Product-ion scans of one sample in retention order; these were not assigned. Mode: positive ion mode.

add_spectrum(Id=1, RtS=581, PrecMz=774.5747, mass_to_charge=np.array([184.077, 133.088, 89.062, 147.104, 177.115, 756.562, 191.130, 103.077, 185.080, 757.568, 129.094, 158.096, 101.062, 205.148, 213.116, 151.088, 199.097, 772.636]), intensity=np.array([999, 272, 185, 149, 135, 119, 75, 74, 73, 65, 53, 41, 37, 34, 34, 33, 31, 31]))

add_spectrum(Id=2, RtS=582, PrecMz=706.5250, mass_to_charge=np.array([133.088, 89.062, 147.105, 177.115, 191.132, 103.078, 205.146, 129.093, 87.047, 605.553, 249.175, 101.063, 143.109, 373.225, 165.102, 158.095, 184.077, 209.130, 175.139, 703.464, 704.135, 102.069, 159.140, 178.113, 134.092, 417.250, 131.076, 213.108, 180.109, 447.262, 109.076, 173.121, 173.101, 117.095, 124.084, 153.102]), intensity=np.array([999, 709, 432, 384, 289, 207, 198, 146, 141, 117, 96, 95, 95, 95, 90, 86, 83, 83, 77, 77, 74, 74, 74, 72, 72, 71, 70, 69, 67, 66, 65, 63, 63, 63, 61, 59]))

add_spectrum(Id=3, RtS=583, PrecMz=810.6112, mass_to_charge=np.array([184.077, 133.089, 810.609, 146.985, 177.116, 147.105, 89.062, 751.534, 627.543, 103.077, 605.560, 628.546, 752.536, 191.130, 185.080, 129.093, 101.062, 158.095, 205.148, 151.088, 221.139, 87.046, 161.121, 173.098, 143.109, 202.124, 173.118, 199.097, 159.142, 417.255, 145.127, 315.184, 606.565, 235.160]), intensity=np.array([999, 460, 293, 219, 208, 199, 183, 177, 169, 112, 102, 85, 78, 74, 72, 72, 60, 53, 49, 47, 46, 45, 43, 41, 40, 39, 38, 37, 34, 34, 33, 32, 32, 31]))

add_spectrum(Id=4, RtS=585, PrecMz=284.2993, mass_to_charge=np.array([201.059, 284.299, 135.047, 143.052, 115.057, 171.047, 173.063, 266.288, 159.044, 151.099, 202.066]), intensity=np.array([999, 727, 457, 189, 173, 164, 131, 119, 82, 54, 53]))

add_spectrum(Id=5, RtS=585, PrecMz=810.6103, mass_to_charge=np.array([184.077, 133.089, 810.611, 89.062, 177.115, 147.105, 146.984, 751.539, 627.540, 191.132, 628.548, 605.564, 103.078, 752.536, 129.092, 235.157, 158.096, 101.062, 205.148, 180.107, 185.078, 151.086, 87.046, 199.098, 143.109, 417.249, 145.125, 134.092, 249.172, 202.124, 117.092, 159.139, 257.142, 179.120, 173.104, 161.122]), intensity=np.array([999, 436, 296, 235, 223, 218, 200, 199, 194, 120, 81, 69, 69, 67, 64, 64, 58, 52, 51, 51, 48, 48, 46, 46, 46, 45, 43, 40, 37, 34, 33, 33, 32, 32, 31, 30]))

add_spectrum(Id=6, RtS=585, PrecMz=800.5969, mass_to_charge=np.array([184.077, 133.088, 89.062, 147.104, 177.115, 103.078, 191.132, 782.582, 783.586, 185.080, 129.092, 235.156, 205.147, 199.098, 87.046, 151.089, 180.109, 213.114, 158.096, 145.123, 143.108, 134.093, 161.120, 117.093, 461.279, 101.098, 249.174]), intensity=np.array([999, 364, 213, 195, 159, 102, 102, 97, 69, 49, 48, 44, 43, 43, 42, 39, 38, 36, 35, 35, 34, 34, 33, 33, 32, 32, 31]))

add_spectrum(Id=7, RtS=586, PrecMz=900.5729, mass_to_charge=np.array([597.497, 598.500, 133.088, 599.505, 89.062, 147.104, 900.572, 188.094, 177.114, 220.041, 191.131, 816.530, 304.083, 206.107, 864.553, 817.535]), intensity=np.array([999, 435, 127, 102, 79, 62, 60, 56, 54, 53, 46, 43, 41, 40, 39, 38]))

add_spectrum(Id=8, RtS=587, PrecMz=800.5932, mass_to_charge=np.array([184.076, 133.088, 177.115, 89.062, 147.104, 191.131, 782.581, 103.077, 185.080, 783.585, 129.093, 87.046, 205.147, 235.156, 213.113, 798.572, 101.062, 159.141, 249.172, 143.109, 199.096, 173.104, 161.120, 180.110, 221.141, 145.125, 151.086, 117.093, 144.079, 158.097, 131.090, 187.128, 315.184, 134.090]), intensity=np.array([999, 405, 263, 247, 196, 139, 104, 93, 68, 60, 60, 55, 53, 53, 52, 50, 49, 49, 44, 43, 43, 42, 41, 40, 39, 38, 37, 37, 37, 36, 35, 34, 32, 30]))

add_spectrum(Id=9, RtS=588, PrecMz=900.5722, mass_to_charge=np.array([597.496, 598.500, 133.088, 599.505, 304.084, 89.062, 147.104, 900.568, 177.115, 816.526, 188.096, 897.115, 286.073, 220.040, 103.079, 191.131, 897.623]), intensity=np.array([999, 465, 162, 86, 70, 61, 59, 58, 57, 56, 46, 42, 37, 35, 35, 33, 31]))

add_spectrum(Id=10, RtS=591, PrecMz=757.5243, mass_to_charge=np.array([184.077, 133.088, 89.062, 147.104, 757.530, 177.116, 191.130, 103.077, 158.096, 129.094, 205.146, 180.109, 199.098, 235.159, 101.061, 145.123, 161.121, 165.101, 87.046, 221.142, 249.173, 143.110, 173.102, 159.141, 359.212, 257.140, 151.087, 709.456, 373.226, 185.079, 134.092, 213.114, 186.128]), intensity=np.array([999, 408, 254, 213, 201, 187, 166, 127, 71, 67, 60, 53, 51, 49, 46, 45, 44, 43, 43, 42, 40, 36, 35, 35, 35, 34, 33, 32, 32, 32, 31, 30, 30]))

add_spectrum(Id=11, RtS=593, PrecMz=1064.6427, mass_to_charge=np.array([599.512, 600.516, 818.544, 220.040, 819.547, 601.518, 466.139, 1064.641, 250.052, 152.073, 848.555, 448.128, 820.551, 430.115, 1046.629]), intensity=np.array([999, 426, 200, 127, 89, 88, 83, 83, 45, 39, 38, 38, 33, 33, 31]))

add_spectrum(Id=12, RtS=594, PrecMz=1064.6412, mass_to_charge=np.array([599.512, 600.516, 818.544, 220.040, 601.518, 819.548, 466.140, 1064.644, 152.073, 250.051, 448.129, 263.242]), intensity=np.array([999, 444, 168, 143, 93, 82, 74, 70, 45, 39, 36, 32]))

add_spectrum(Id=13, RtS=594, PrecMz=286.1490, mass_to_charge=np.array([201.059, 135.047, 143.051, 286.146, 171.046, 115.056, 284.297, 202.061, 173.061, 144.055, 138.094, 151.102, 115.966, 159.049]), intensity=np.array([999, 370, 364, 217, 173, 169, 135, 100, 89, 85, 75, 68, 47, 46]))

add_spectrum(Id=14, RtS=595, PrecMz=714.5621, mass_to_charge=np.array([262.257, 516.486, 133.088, 534.496, 89.062, 263.260, 147.105, 177.115, 280.267, 250.257, 696.551, 535.501, 191.132, 103.078, 517.487, 504.485, 518.497, 272.261, 697.556, 233.231, 205.147, 245.230, 129.094, 117.093, 151.086, 87.046, 213.114, 281.270, 199.098, 257.142, 145.125]), intensity=np.array([999, 283, 272, 233, 208, 180, 136, 128, 124, 97, 94, 93, 81, 78, 77, 69, 66, 59, 53, 47, 45, 40, 39, 39, 38, 36, 34, 33, 32, 31, 31]))

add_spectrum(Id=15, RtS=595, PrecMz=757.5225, mass_to_charge=np.array([184.076, 133.088, 89.062, 147.104, 177.115, 757.528, 191.131, 103.078, 129.093, 205.147, 158.096, 403.237, 151.087, 235.156, 161.119, 159.140, 101.062, 213.114, 180.108, 87.046, 165.104, 505.310, 199.099, 202.123, 134.091, 117.092, 249.174, 187.118, 148.109, 186.128, 209.132, 221.143, 173.119, 193.135, 145.124, 651.409]), intensity=np.array([999, 571, 317, 257, 243, 238, 160, 153, 79, 72, 72, 64, 60, 59, 58, 58, 58, 57, 57, 55, 50, 49, 49, 47, 46, 44, 43, 42, 39, 39, 37, 37, 37, 37, 36, 35]))

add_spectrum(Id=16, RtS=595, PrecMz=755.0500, mass_to_charge=np.array([133.088, 89.062, 147.104, 177.115, 184.076, 191.131, 103.078, 145.125, 213.112, 117.093, 151.087, 205.148, 87.046, 199.096, 129.093, 165.103, 143.109, 158.095, 101.061, 161.121, 187.118, 195.116, 359.210, 180.108, 202.123, 533.340, 235.158, 159.141, 178.120, 621.399, 134.089, 373.226, 249.172, 221.140, 173.101, 403.237]), intensity=np.array([999, 535, 462, 458, 387, 338, 227, 162, 126, 118, 112, 108, 107, 105, 103, 102, 102, 101, 99, 91, 87, 76, 76, 73, 68, 67, 65, 65, 63, 62, 61, 61, 58, 58, 56, 55]))

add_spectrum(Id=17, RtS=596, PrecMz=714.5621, mass_to_charge=np.array([262.257, 133.088, 516.486, 263.260, 534.497, 280.268, 89.062, 250.257, 517.488, 147.103, 535.500, 177.115, 696.552, 504.485, 518.500, 272.264, 191.132, 103.077, 281.269, 245.232]), intensity=np.array([999, 235, 225, 179, 175, 138, 137, 102, 93, 92, 83, 74, 73, 65, 61, 59, 50, 41, 32, 31]))

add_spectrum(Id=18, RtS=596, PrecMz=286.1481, mass_to_charge=np.array([201.059, 135.046, 143.052, 286.149, 171.049, 115.056, 202.061, 173.062, 159.045, 151.098, 150.094, 228.899]), intensity=np.array([999, 427, 295, 187, 175, 154, 148, 88, 72, 55, 41, 40]))

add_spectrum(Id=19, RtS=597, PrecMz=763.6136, mass_to_charge=np.array([184.076, 133.088, 89.061, 177.115, 147.104, 191.131, 103.077, 185.078, 763.616, 87.046, 205.147, 129.093, 158.095]), intensity=np.array([999, 214, 143, 119, 118, 71, 62, 61, 54, 36, 34, 32, 31]))

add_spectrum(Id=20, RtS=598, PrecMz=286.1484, mass_to_charge=np.array([201.058, 135.046, 143.051, 286.146, 202.061, 115.057, 171.045, 173.060, 159.050, 151.101, 228.899]), intensity=np.array([999, 458, 281, 203, 142, 137, 110, 97, 71, 62, 42]))

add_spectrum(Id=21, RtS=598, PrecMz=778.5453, mass_to_charge=np.array([184.076, 133.088, 147.104, 89.062, 177.115, 778.550, 191.131, 103.078, 235.159, 185.079, 205.147, 158.095, 129.093, 151.087, 161.119, 187.120, 145.124, 101.062, 159.141, 87.046, 178.115, 173.102, 180.108, 199.096, 519.321]), intensity=np.array([999, 370, 198, 191, 180, 125, 124, 70, 60, 59, 48, 48, 45, 42, 41, 40, 39, 36, 35, 35, 33, 32, 32, 31, 31]))

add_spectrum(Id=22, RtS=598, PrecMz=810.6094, mass_to_charge=np.array([184.076, 133.088, 89.061, 810.608, 177.115, 147.104, 191.130, 808.564, 627.539, 146.984, 809.067, 751.536, 103.077, 101.062, 605.558, 752.530, 158.094, 129.094, 205.147, 161.119, 87.047, 235.159, 151.088, 628.546, 180.108, 199.099, 249.174, 145.122, 134.092, 159.142, 173.100, 143.107, 221.142, 178.119, 165.103, 187.119]), intensity=np.array([999, 577, 341, 335, 319, 272, 205, 203, 198, 180, 161, 154, 139, 111, 108, 100, 89, 89, 83, 70, 70, 69, 69, 68, 59, 58, 58, 57, 56, 56, 53, 51, 51, 50, 50, 49]))

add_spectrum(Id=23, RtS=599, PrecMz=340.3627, mass_to_charge=np.array([340.363, 88.077, 184.077, 236.237, 125.005, 338.347, 237.243, 89.081, 264.267, 135.128]), intensity=np.array([999, 109, 39, 16, 13, 12, 10, 8, 8, 8]))

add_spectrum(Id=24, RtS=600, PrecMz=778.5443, mass_to_charge=np.array([184.077, 133.088, 89.062, 177.115, 147.104, 191.130, 778.544, 103.078, 185.079, 158.096, 151.087, 205.147, 101.062, 129.093, 199.097, 145.123, 180.107, 87.046, 213.112, 235.161, 159.141]), intensity=np.array([999, 346, 194, 152, 144, 121, 99, 86, 60, 43, 41, 40, 40, 40, 37, 36, 34, 34, 32, 31, 30]))

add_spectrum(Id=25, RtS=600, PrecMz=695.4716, mass_to_charge=np.array([133.088, 89.061, 177.114, 147.104, 262.257, 103.077, 191.131, 597.495, 205.150, 151.087, 598.502, 158.093, 693.794, 693.464, 180.106, 117.094, 199.096, 213.115, 235.159, 101.062, 178.117, 129.094, 115.078, 249.171, 315.180, 516.491, 447.262, 166.095, 131.092, 173.103, 192.129, 491.287, 263.260, 475.297, 514.469, 161.116]), intensity=np.array([999, 569, 540, 508, 476, 297, 235, 222, 202, 186, 164, 140, 127, 121, 114, 111, 109, 102, 100, 99, 93, 91, 91, 90, 89, 85, 78, 77, 77, 75, 75, 73, 73, 73, 72, 72]))

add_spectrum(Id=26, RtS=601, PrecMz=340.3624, mass_to_charge=np.array([340.363, 184.077, 88.077, 236.243, 338.352]), intensity=np.array([999, 101, 95, 85, 68]))

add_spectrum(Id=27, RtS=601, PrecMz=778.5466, mass_to_charge=np.array([184.076, 133.088, 147.103, 89.062, 177.116, 191.131, 778.552, 103.078, 185.079, 235.159, 159.139, 158.096, 180.108, 101.062, 129.092, 151.087, 173.101, 213.112, 165.104, 87.045, 359.209, 221.144, 161.120, 199.098, 173.119, 205.148, 145.125, 134.090, 209.131]), intensity=np.array([999, 413, 226, 221, 205, 144, 108, 74, 63, 51, 50, 49, 49, 47, 46, 45, 44, 43, 40, 40, 39, 37, 37, 36, 35, 34, 32, 32, 31]))

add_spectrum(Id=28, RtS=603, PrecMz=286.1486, mass_to_charge=np.array([201.057, 135.046, 143.051, 286.149, 171.045, 115.056, 202.063, 173.064, 228.900, 159.046, 238.882, 116.062, 151.103, 210.888]), intensity=np.array([999, 311, 256, 223, 188, 152, 149, 97, 88, 63, 59, 50, 45, 42]))

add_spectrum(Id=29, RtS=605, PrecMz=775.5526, mass_to_charge=np.array([184.077, 133.088, 89.062, 147.104, 177.115, 191.132, 103.076, 180.108, 101.061, 129.094, 235.157, 199.096, 185.080, 205.147, 87.046, 143.109, 151.087, 159.141, 249.173, 403.237, 161.120, 186.127, 117.094, 145.124, 158.095, 175.136, 213.111, 417.252, 173.103, 165.105, 202.121, 175.100, 359.207, 192.133, 209.130, 447.267]), intensity=np.array([999, 641, 353, 347, 258, 234, 168, 96, 84, 83, 82, 81, 80, 78, 78, 77, 73, 73, 72, 72, 69, 67, 67, 66, 64, 61, 57, 57, 55, 55, 53, 53, 49, 48, 47, 47]))

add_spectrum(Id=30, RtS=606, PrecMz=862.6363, mass_to_charge=np.array([264.272, 520.516, 521.519, 133.088, 265.276, 502.505, 282.284, 844.625, 89.062, 147.104, 252.272, 845.628, 177.115, 860.096, 522.521, 859.597, 860.599, 490.507, 191.131, 503.508, 236.242, 283.289, 129.094, 103.078, 145.124]), intensity=np.array([999, 730, 255, 200, 174, 162, 153, 134, 110, 108, 87, 69, 68, 62, 57, 56, 51, 51, 49, 48, 43, 38, 35, 34, 31]))

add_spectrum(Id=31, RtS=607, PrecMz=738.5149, mass_to_charge=np.array([597.495, 598.499, 133.088, 89.062, 177.115, 147.104, 599.503, 191.129, 103.077, 263.242, 121.102, 213.115, 337.279, 101.061]), intensity=np.array([999, 441, 223, 156, 107, 102, 93, 71, 56, 42, 40, 38, 34, 32]))

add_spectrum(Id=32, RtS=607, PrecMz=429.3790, mass_to_charge=np.array([165.093, 205.125, 191.111, 149.099, 177.094, 166.097, 429.375, 163.115, 137.097, 164.085, 219.141, 178.101, 189.131]), intensity=np.array([999, 189, 157, 151, 147, 139, 127, 110, 83, 60, 58, 47, 36]))

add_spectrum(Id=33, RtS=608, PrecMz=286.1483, mass_to_charge=np.array([201.057, 135.046, 171.047, 202.060, 143.051, 115.056, 286.147, 173.062, 210.886, 151.098, 228.906, 256.897, 116.975]), intensity=np.array([999, 461, 309, 193, 179, 168, 128, 126, 69, 68, 50, 47, 40]))

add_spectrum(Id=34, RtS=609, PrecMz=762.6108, mass_to_charge=np.array([184.076, 133.088, 89.062, 147.104, 177.116, 762.609, 191.130, 103.077, 185.079, 205.148, 129.093, 158.096, 159.140, 235.159, 87.046, 213.112, 199.099, 145.124, 403.235, 180.112, 359.211, 101.061, 315.182]), intensity=np.array([999, 336, 166, 156, 133, 112, 106, 79, 58, 48, 45, 40, 40, 39, 39, 38, 35, 35, 33, 32, 31, 30, 30]))

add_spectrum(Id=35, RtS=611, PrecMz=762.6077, mass_to_charge=np.array([184.076, 133.088, 89.061, 147.104, 177.115, 762.608, 191.130, 103.077, 185.079, 151.087, 101.061, 158.094, 205.146, 87.046, 199.098, 187.119, 249.173, 373.224, 173.102, 129.094]), intensity=np.array([999, 318, 201, 160, 137, 90, 88, 88, 72, 51, 48, 47, 43, 36, 35, 32, 32, 31, 31, 30]))

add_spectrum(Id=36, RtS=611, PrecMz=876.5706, mass_to_charge=np.array([573.495, 574.500, 133.088, 89.062, 177.114, 147.103, 874.602, 191.132, 575.502, 876.572, 220.039, 103.078, 188.095, 129.093, 792.526, 205.146, 304.083, 158.095, 161.120, 235.157, 159.140, 87.046, 249.171, 151.089, 180.107, 184.077, 206.104, 793.519]), intensity=np.array([999, 383, 316, 167, 164, 136, 123, 103, 82, 78, 77, 71, 70, 65, 65, 59, 52, 50, 46, 45, 41, 41, 40, 35, 35, 34, 33, 32]))

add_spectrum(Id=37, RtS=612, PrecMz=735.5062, mass_to_charge=np.array([133.087, 597.494, 89.062, 177.115, 147.104, 735.514, 598.500, 191.131, 103.077, 158.095, 101.062, 205.145, 732.492, 213.114, 235.156, 151.089, 159.143, 161.120, 202.122, 180.107, 403.238, 129.094, 187.117, 199.098, 87.046, 184.077, 145.125, 173.116, 143.110, 475.294, 359.212, 651.405, 505.306, 138.100, 417.250, 373.228]), intensity=np.array([999, 886, 489, 413, 375, 320, 289, 275, 221, 184, 151, 149, 145, 127, 122, 115, 111, 107, 98, 97, 96, 95, 92, 90, 83, 76, 74, 73, 70, 67, 67, 63, 61, 61, 60, 60]))

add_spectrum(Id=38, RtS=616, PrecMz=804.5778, mass_to_charge=np.array([133.088, 147.104, 89.061, 177.115, 191.130, 103.077, 129.091, 205.147, 184.077, 180.108, 161.119, 151.087, 145.125, 213.114, 143.109, 173.104, 117.095, 173.118, 175.136, 101.062, 249.174, 235.156, 165.104, 387.240, 621.427, 186.125, 221.142, 373.224, 199.095, 202.122, 131.091, 563.357, 389.254, 447.283, 187.116, 461.280]), intensity=np.array([999, 589, 504, 338, 262, 220, 189, 178, 152, 131, 112, 108, 107, 106, 101, 98, 91, 88, 88, 88, 87, 86, 86, 81, 77, 76, 76, 76, 76, 74, 72, 71, 69, 65, 65, 63]))

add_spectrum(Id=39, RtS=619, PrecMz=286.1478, mass_to_charge=np.array([201.057, 135.046, 143.053, 171.047, 202.061, 286.149, 228.896, 173.062, 115.055, 159.048, 116.061, 84.080, 136.051, 256.892, 238.880]), intensity=np.array([999, 405, 344, 180, 140, 97, 79, 72, 72, 55, 46, 44, 42, 39, 35]))

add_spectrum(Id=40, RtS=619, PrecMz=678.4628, mass_to_charge=np.array([184.076, 133.088, 678.458, 89.062, 147.104, 177.115, 103.078, 117.093, 158.096, 191.130, 205.144, 359.210, 185.078, 175.132, 101.062, 131.073, 151.087, 87.045, 159.141, 249.169, 577.367]), intensity=np.array([999, 272, 214, 143, 112, 104, 77, 71, 71, 66, 54, 46, 46, 44, 42, 41, 41, 40, 40, 35, 33]))

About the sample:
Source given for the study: food metagenome
MS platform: maXis
Sample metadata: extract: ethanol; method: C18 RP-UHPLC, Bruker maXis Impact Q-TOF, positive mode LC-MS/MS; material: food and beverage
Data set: Global Foodomics dataset 3500
Tags: food
Repository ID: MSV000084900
